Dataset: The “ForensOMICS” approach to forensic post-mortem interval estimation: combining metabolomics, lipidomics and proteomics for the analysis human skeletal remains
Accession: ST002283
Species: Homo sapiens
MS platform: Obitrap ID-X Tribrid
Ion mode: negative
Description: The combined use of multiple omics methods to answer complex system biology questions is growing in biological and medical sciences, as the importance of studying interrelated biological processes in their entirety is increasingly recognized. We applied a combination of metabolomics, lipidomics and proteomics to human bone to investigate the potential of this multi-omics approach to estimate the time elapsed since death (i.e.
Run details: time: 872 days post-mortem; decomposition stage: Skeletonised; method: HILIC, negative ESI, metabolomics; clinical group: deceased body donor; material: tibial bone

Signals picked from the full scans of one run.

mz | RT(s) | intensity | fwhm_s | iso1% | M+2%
670.488 | 138 | 5.6e4 | 5 | - | -
355.303 | 138 | 5.3e4 | 7 | - | -
663.503 | 138 | 5.0e4 | 5 | - | -
505.399 | 138 | 4.9e4 | 3 | - | -
747.459 | 138 | 4.8e4 | 4 | - | -
460.341 | 138 | 4.8e4 | 6 | - | -
457.351 | 138 | 4.2e4 | 8 | - | -
390.889 | 138 | 4.1e4 | 4 | - | -
367.085 | 138 | 4.1e4 | 2 | - | -
370.303 | 139 | 1.1e5 | 5 | - | -
613.365 | 139 | 6.8e4 | 5 | - | -
411.329 | 139 | 2.4e5 | 8 | - | -
760.589 | 139 | 1.4e5 | 6 | - | -
626.368 | 139 | 8.7e4 | 5 | - | -
692.560 | 139 | 4.9e4 | 2 | - | -
351.289 | 140 | 1.2e5 | 8 | - | -
501.378 | 140 | 5.2e4 | 4 | - | -
392.245 | 140 | 4.8e4 | 4 | - | -
434.325 | 140 | 4.6e4 | 8 | - | -
445.258 | 140 | 4.6e4 | 8 | - | -
512.282 | 140 | 2.9e5 | 4 | 39 | -
655.470 | 140 | 2.6e5 | 3 | 50 | -
773.591 | 140 | 2.2e5 | 6 | - | -
774.594 | 140 | 1.8e5 | 3 | 28 | -
421.294 | 140 | 1.6e5 | 11 | - | -
463.206 | 140 | 1.3e5 | 3 | - | -
731.544 | 140 | 1.2e5 | 6 | 62 | -
370.258 | 140 | 1.1e5 | 5 | - | -
384.274 | 140 | 9.8e4 | 7 | - | -
507.119 | 140 | 5.9e4 | 4 | - | -
442.331 | 140 | 5.8e4 | 6 | - | -
618.351 | 140 | 5.5e4 | 9 | - | -
701.551 | 140 | 5.0e4 | 3 | - | -
590.475 | 140 | 4.6e4 | 12 | - | -
780.995 | 140 | 4.4e4 | 3 | - | -
431.312 | 141 | 1.4e5 | 12 | - | -
922.704 | 141 | 1.4e5 | 23 | - | -
712.589 | 141 | 1.4e5 | 8 | 72 | -
723.575 | 141 | 1.2e5 | 4 | - | -
722.569 | 141 | 1.2e5 | 4 | - | -
427.156 | 141 | 1.2e5 | 5 | - | -
412.313 | 141 | 1.1e5 | 9 | - | -
535.362 | 141 | 1.1e5 | 16 | - | -
363.208 | 141 | 8.6e4 | 4 | - | -
671.484 | 141 | 8.5e4 | 11 | - | -
408.310 | 141 | 8.3e4 | 18 | - | -
352.292 | 141 | 8.2e4 | 9 | - | -
769.600 | 141 | 7.1e4 | 8 | - | -
505.351 | 141 | 7.1e4 | 7 | - | -
547.434 | 141 | 7.0e4 | 6 | - | -
627.370 | 141 | 6.9e4 | 5 | - | -
823.655 | 141 | 5.5e4 | 4 | - | -
531.193 | 141 | 5.3e4 | 3 | - | -
702.503 | 141 | 5.3e4 | 5 | - | -
761.638 | 141 | 5.0e4 | 7 | - | -
649.428 | 141 | 3.8e4 | 3 | - | -
553.409 | 141 | 2.5e5 | 22 | - | -
443.311 | 141 | 2.4e5 | 6 | - | -
448.303 | 141 | 1.9e5 | 9 | - | -
437.362 | 141 | 1.8e5 | 7 | - | -
353.268 | 141 | 1.0e5 | 12 | - | -
494.420 | 141 | 9.2e4 | 5 | - | -
565.366 | 141 | 8.1e4 | 10 | 59 | -
505.313 | 141 | 7.7e4 | 9 | - | -
917.670 | 141 | 6.6e4 | 18 | - | -
525.377 | 141 | 6.4e4 | 4 | - | -
455.248 | 141 | 6.4e4 | 9 | - | -
371.290 | 141 | 5.5e4 | 4 | - | -
461.361 | 141 | 5.3e4 | 6 | - | -
398.326 | 142 | 2.9e5 | 10 | 27 | -
446.326 | 142 | 2.8e5 | 8 | 32 | -
416.292 | 142 | 2.7e5 | 4 | 43 | 29
430.307 | 142 | 2.6e5 | 9 | - | -
682.524 | 142 | 2.1e5 | 10 | 41 | -
388.297 | 142 | 1.8e5 | 6 | 24 | -
524.430 | 142 | 1.5e5 | 4 | 38 | -
596.452 | 142 | 1.4e5 | 16 | 53 | -
653.497 | 142 | 1.4e5 | 18 | - | -
521.430 | 142 | 1.3e5 | 6 | 36 | -
730.436 | 142 | 1.1e5 | 21 | - | -
627.436 | 142 | 1.1e5 | 6 | - | -
447.310 | 142 | 9.5e4 | 9 | - | -
511.308 | 142 | 9.4e4 | 6 | - | -
396.319 | 142 | 9.2e4 | 6 | - | -
432.305 | 142 | 8.9e4 | 8 | - | -
436.297 | 142 | 8.5e4 | 6 | - | -
630.441 | 142 | 8.4e4 | 6 | - | -
648.369 | 142 | 7.2e4 | 9 | - | -
586.248 | 142 | 5.9e4 | 5 | - | -
633.341 | 142 | 5.3e4 | 6 | - | -
475.340 | 142 | 4.4e4 | 9 | - | -
371.260 | 142 | 4.2e4 | 3 | - | -
670.488 | 142 | 4.0e4 | 2 | - | -
579.383 | 142 | 2.9e5 | 8 | 39 | -
921.700 | 142 | 2.8e5 | 22 | - | -
440.337 | 142 | 2.5e5 | 7 | 19 | -
457.327 | 142 | 1.8e5 | 8 | 30 | -
674.482 | 142 | 1.7e5 | 7 | - | -
680.477 | 142 | 1.6e5 | 10 | - | -
789.670 | 142 | 1.5e5 | 5 | - | -
